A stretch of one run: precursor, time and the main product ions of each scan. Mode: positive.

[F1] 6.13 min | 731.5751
93.0507; 185
99.0597; 155
112.0935; 171
120.0652; 177
129.0842; 158
134.9881; 196
184.0599; 1000
184.0968; 168
185.0579; 188
239.1142; 177
258.0997; 188
298.2632; 163
301.0576; 196
339.2775; 255
342.1600; 179
365.2588; 152
393.2893; 168
396.9229; 155
438.0113; 177
484.2542; 179
614.9554; 155
635.1076; 152

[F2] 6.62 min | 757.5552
104.0323; 72
124.9926; 71
129.0889; 73
140.0510; 82
172.9288; 86
183.9864; 138
184.0611; 1000
199.0326; 84
205.2109; 75
215.0925; 84
228.9180; 78
263.1644; 81
329.0756; 86
330.3534; 72
337.2689; 121
365.2592; 72
448.9042; 81
502.6105; 73
527.0287; 112
577.5068; 72
697.4781; 94
698.4728; 75

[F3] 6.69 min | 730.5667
86.0811; 159
101.0427; 109
111.0563; 111
124.9852; 119
134.9943; 165
135.1029; 134
156.0796; 146
184.0630; 1000
243.0874; 125
265.2748; 119
295.3150; 136
321.9706; 123
331.0333; 117
337.2670; 172
337.3385; 130
339.2852; 230
363.8323; 134
367.9505; 111
391.2841; 144
417.8263; 121
450.7808; 142
462.9712; 115

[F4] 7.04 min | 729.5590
86.0773; 154
124.1140; 135
133.0929; 189
161.1118; 152
162.0342; 138
184.0616; 1000
186.0660; 150
210.1097; 135
217.1266; 133
242.2728; 161
256.0251; 135
297.9856; 145
332.9565; 135
337.2641; 236
337.3237; 143
338.2716; 192
340.2899; 173
393.3669; 135
471.2285; 150
498.0218; 143
586.5231; 173
688.1796; 164

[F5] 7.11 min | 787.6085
97.0811; 82
111.1024; 96
124.9816; 109
133.9637; 87
149.1175; 90
154.9961; 109
163.1269; 83
184.0620; 1000
185.0605; 133
233.1243; 89
302.0593; 97
322.0277; 86
327.0559; 100
350.2686; 87
375.9673; 87
504.3282; 86
603.5234; 132
604.5467; 128
605.5446; 205
605.6161; 83
785.5443; 83
787.6116; 93

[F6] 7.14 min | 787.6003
88.0227; 84
110.0861; 92
119.0718; 95
184.0614; 1000
184.0906; 92
185.0625; 194
186.0687; 87
215.0984; 90
265.2455; 173
267.2599; 92
280.0153; 98
339.2881; 107
344.1638; 127
360.7899; 107
393.8205; 95
550.2061; 106
603.5361; 152
604.5380; 89
605.5441; 207
606.5531; 196
633.9368; 92
787.6045; 107

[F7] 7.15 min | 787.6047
55.9618; 138
86.0784; 130
104.0890; 122
112.0683; 142
121.0848; 107
184.0628; 1000
185.0644; 151
198.8530; 118
204.0760; 124
208.0026; 109
247.2394; 109
251.9126; 113
264.1262; 146
265.2517; 120
286.0047; 126
352.2813; 113
354.2978; 153
355.1552; 111
487.0099; 124
603.5299; 200
605.5437; 326
756.6029; 107

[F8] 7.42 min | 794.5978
97.0830; 155
111.1087; 137
134.9889; 157
168.0541; 150
177.1479; 175
184.0617; 1000
232.0571; 159
264.3141; 125
330.1696; 121
339.2855; 210
353.2792; 121
353.3561; 121
366.1263; 210
408.0587; 144
424.0872; 153
447.2383; 155
466.2193; 137
520.4916; 155
525.2965; 141
604.5201; 123
605.5535; 169
607.5576; 164

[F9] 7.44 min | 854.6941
86.0749; 117
117.9637; 96
124.9867; 127
134.9897; 183
162.0368; 96
184.0617; 1000
185.0623; 164
192.9986; 112
215.7638; 136
252.1561; 96
366.1516; 106
370.0432; 117
413.1462; 95
453.9985; 112
471.4663; 98
575.4932; 115
613.9822; 98
747.5110; 96
808.0283; 102
809.0087; 138
852.6589; 96
854.7029; 318

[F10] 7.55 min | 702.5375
81.0533; 170
110.0549; 123
134.9919; 148
168.0257; 150
184.0584; 1000
261.2749; 126
264.2590; 143
278.0163; 132
280.2682; 121
288.1270; 134
289.2856; 128
337.2680; 185
339.2811; 485
340.2863; 313
354.8822; 134
364.2609; 170
365.2628; 137
392.3150; 123
484.8282; 130
550.9666; 139
563.5294; 200
564.5452; 211

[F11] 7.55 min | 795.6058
66.0151; 105
146.9644; 88
152.9952; 103
168.0257; 115
168.0566; 145
176.0488; 96
184.0609; 1000
185.0659; 158
194.9922; 120
201.1249; 110
204.0772; 115
223.0874; 90
283.2715; 161
310.8673; 90
366.1302; 95
410.1171; 91
459.2403; 96
491.5219; 93
519.5349; 100
607.5497; 173
734.5044; 96
793.5933; 93

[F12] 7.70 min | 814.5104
86.0766; 284
124.9859; 101
134.9872; 105
138.0442; 99
184.0599; 1000
185.0653; 108
186.0659; 101
207.9859; 272
245.0376; 101
274.0855; 112
283.0739; 110
337.2651; 103
339.2849; 139
573.4866; 202
574.4868; 125
582.1451; 106
627.5258; 172
627.5809; 101
629.5421; 106
698.4612; 101
756.5436; 418
757.5498; 174

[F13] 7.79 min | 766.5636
124.9861; 90
137.1208; 87
141.1473; 87
155.1075; 123
178.0805; 114
184.0620; 1000
185.0674; 160
193.0372; 111
219.1969; 91
251.8783; 90
283.8407; 85
287.9921; 85
291.9800; 88
337.1086; 96
366.9217; 95
391.3117; 88
561.4874; 87
577.5159; 112
578.5280; 104
586.8654; 88
708.5256; 115
762.6049; 93

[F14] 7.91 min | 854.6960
81.0622; 121
93.0527; 98
104.0931; 93
112.9816; 102
167.9637; 112
173.0674; 117
184.0621; 1000
185.0657; 105
283.0406; 100
292.9044; 111
577.5109; 128
578.5184; 112
587.9682; 117
593.3358; 104
612.6118; 105
737.5617; 95
756.5616; 100
782.5991; 97
783.5893; 92
790.0129; 98
792.5740; 121
819.6418; 93

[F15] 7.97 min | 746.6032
93.0566; 58
120.1547; 53
124.9838; 46
158.0079; 56
184.0161; 55
184.0621; 1000
185.0647; 124
185.9765; 48
226.9731; 53
265.2488; 58
278.8787; 48
308.2963; 57
314.0121; 58
348.7039; 45
470.6808; 45
470.7886; 51
603.5151; 87
604.5428; 50
605.5532; 68
703.4537; 46
744.5883; 109
746.6028; 95

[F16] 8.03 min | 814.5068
110.0049; 103
138.0420; 87
168.0567; 90
184.0628; 1000
185.0654; 170
207.9889; 147
274.0809; 109
293.9400; 90
366.1454; 122
371.3676; 92
375.2585; 95
427.2001; 90
462.4326; 112
573.4915; 194
627.5291; 296
628.5392; 101
631.5728; 96
635.5549; 90
756.5515; 292
756.5962; 119
757.5491; 146
812.5315; 113

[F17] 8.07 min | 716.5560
86.0748; 265
107.0122; 128
124.0343; 151
124.9828; 137
126.0463; 121
133.0861; 164
145.1817; 148
146.9646; 128
184.0633; 1000
185.0605; 148
266.2567; 137
315.1143; 148
337.1121; 133
340.2218; 169
341.2896; 124
438.2991; 139
481.9480; 164
496.3421; 128
575.5264; 126
577.5168; 142
701.6053; 139
716.5558; 160

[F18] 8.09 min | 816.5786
146.9681; 178
168.0538; 129
168.8873; 187
184.0618; 1000
204.0760; 203
273.1679; 129
274.0821; 125
292.8975; 120
339.2790; 143
342.2910; 127
366.2931; 125
399.7480; 129
411.2688; 116
462.8080; 149
514.4537; 160
629.5583; 189
672.7006; 122
697.4706; 135
713.8152; 120
756.5554; 602
757.5447; 135
759.5475; 193

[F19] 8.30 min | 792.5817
64.0635; 65
96.9068; 78
146.9706; 60
184.0612; 1000
185.0679; 165
194.9891; 56
221.1615; 61
265.2368; 67
341.3228; 71
344.2489; 56
352.2795; 83
459.9735; 60
481.2108; 59
522.2573; 68
579.5156; 56
599.5067; 58
601.5156; 54
603.5298; 111
604.5284; 93
605.5470; 376
606.5471; 177
653.5516; 57

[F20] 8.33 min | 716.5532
81.9076; 132
112.9964; 69
147.8310; 109
184.0612; 1000
186.0578; 104
191.8952; 74
212.2243; 80
270.9646; 68
279.9220; 92
282.2651; 121
337.1009; 74
339.2880; 209
371.2523; 77
381.0024; 80
386.0713; 77
423.7101; 88
424.2054; 98
474.7997; 114
506.7996; 69
575.5564; 85
577.5212; 77
714.3681; 80

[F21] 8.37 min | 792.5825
95.0697; 91
107.0697; 82
109.0870; 102
124.9215; 78
184.0609; 1000
186.0643; 118
265.2433; 129
268.1152; 101
339.2870; 113
352.2917; 97
443.1900; 78
570.3584; 81
587.5359; 90
603.5328; 184
604.5363; 268
605.5474; 429
606.5517; 313
607.5601; 182
725.5745; 111
733.5231; 99
734.5685; 85
792.5833; 116

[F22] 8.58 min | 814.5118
86.0767; 60
97.0837; 65
168.0540; 59
184.0622; 1000
186.0579; 66
204.0990; 65
207.9861; 193
277.2345; 58
339.2873; 131
341.3004; 89
342.2966; 58
421.3566; 59
627.5437; 105
628.5311; 150
629.5429; 64
629.5775; 82
631.5609; 84
697.4718; 89
756.5509; 127
757.5571; 76
759.5374; 76
814.5032; 78

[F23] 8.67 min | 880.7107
184.0622; 1000
242.9075; 116
305.9732; 214
306.9744; 124
326.0928; 112
345.0531; 142
472.3512; 122
574.4869; 130
577.5081; 130
601.5153; 182
603.5267; 235
604.5346; 166
725.5802; 136
753.5663; 136
756.5536; 242
758.6554; 128
818.6013; 144
825.5714; 130
842.4840; 124
877.6864; 116
878.6965; 226
880.7153; 120

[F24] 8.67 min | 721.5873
86.0769; 61
104.0891; 48
124.9846; 50
142.1054; 71
184.0617; 1000
184.0910; 84
185.0654; 117
206.0519; 49
220.9929; 63
266.8733; 50
281.2874; 45
337.1046; 54
400.0981; 58
490.8124; 47
540.4686; 71
542.4878; 100
561.5105; 55
579.5103; 53
664.4690; 92
666.4793; 130
667.4678; 61
716.5057; 55

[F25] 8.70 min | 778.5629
119.0654; 78
120.0698; 86
146.9666; 150
164.9771; 80
184.0621; 1000
184.0998; 74
216.9100; 84
339.2859; 200
341.0657; 79
387.2849; 93
388.2817; 74
389.2968; 79
433.9401; 71
465.2281; 71
573.4966; 82
575.5169; 77
597.4842; 158
599.5016; 189
641.5878; 77
721.4983; 72
723.4827; 90
724.5006; 94

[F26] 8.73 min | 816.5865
86.0748; 149
124.9837; 443
146.9698; 238
168.0590; 174
183.1621; 177
184.0613; 1000
185.0627; 427
207.9873; 296
292.1074; 174
340.2830; 156
600.6114; 149
629.5487; 285
630.5510; 170
631.5742; 229
632.5793; 152
698.4648; 170
733.5212; 181
756.5493; 312
757.5205; 274
760.5234; 197
813.5550; 181
813.6257; 158

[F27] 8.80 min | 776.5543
86.0802; 79
124.9836; 65
133.0882; 68
149.1191; 63
163.9921; 91
184.0615; 1000
185.0632; 195
205.1851; 83
212.0765; 72
266.1461; 72
339.2852; 114
361.2636; 153
387.2886; 86
525.8515; 72
598.4722; 63
603.5308; 66
637.5840; 70
664.4922; 64
728.3130; 64
772.6177; 89
773.6188; 86
776.5515; 90

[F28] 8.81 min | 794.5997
95.0669; 71
123.1038; 68
124.9824; 88
146.9690; 95
184.0612; 1000
185.0651; 89
186.0686; 70
194.9880; 69
339.2838; 80
340.2911; 87
361.2618; 93
543.4885; 80
603.5363; 71
605.5455; 363
606.5532; 255
607.5427; 70
733.5107; 139
734.5076; 140
735.5302; 71
736.5297; 70
792.5666; 157
794.5882; 155

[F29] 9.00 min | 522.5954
132.9737; 98
141.0811; 114
148.0754; 98
158.9490; 144
175.0163; 114
211.1052; 132
270.3042; 94
282.2720; 122
283.2515; 79
296.9366; 71
310.2752; 91
320.8551; 106
338.0984; 106
361.1866; 110
375.1813; 65
382.3387; 110
464.4181; 57
470.1851; 69
516.8967; 53
518.4797; 67
522.5900; 1000

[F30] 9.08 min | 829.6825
111.8474; 57
183.2240; 72
184.0616; 1000
186.0388; 82
189.1620; 70
208.0026; 104
359.2544; 61
361.2693; 60
385.2748; 85
385.3060; 56
388.1246; 56
491.9491; 63
555.2392; 55
597.7793; 58
647.5155; 113
697.4608; 59
771.4880; 65
771.6245; 56
772.5072; 79
773.0408; 56
822.6436; 74
826.5219; 74

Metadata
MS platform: maXis
Study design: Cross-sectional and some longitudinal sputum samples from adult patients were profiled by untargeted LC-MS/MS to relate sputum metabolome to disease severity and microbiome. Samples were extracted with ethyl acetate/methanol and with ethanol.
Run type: blank
Method: C18 reversed-phase, positive ESI, maXis qTOF
Data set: Cross Sectional CF Sputum Samples
MassIVE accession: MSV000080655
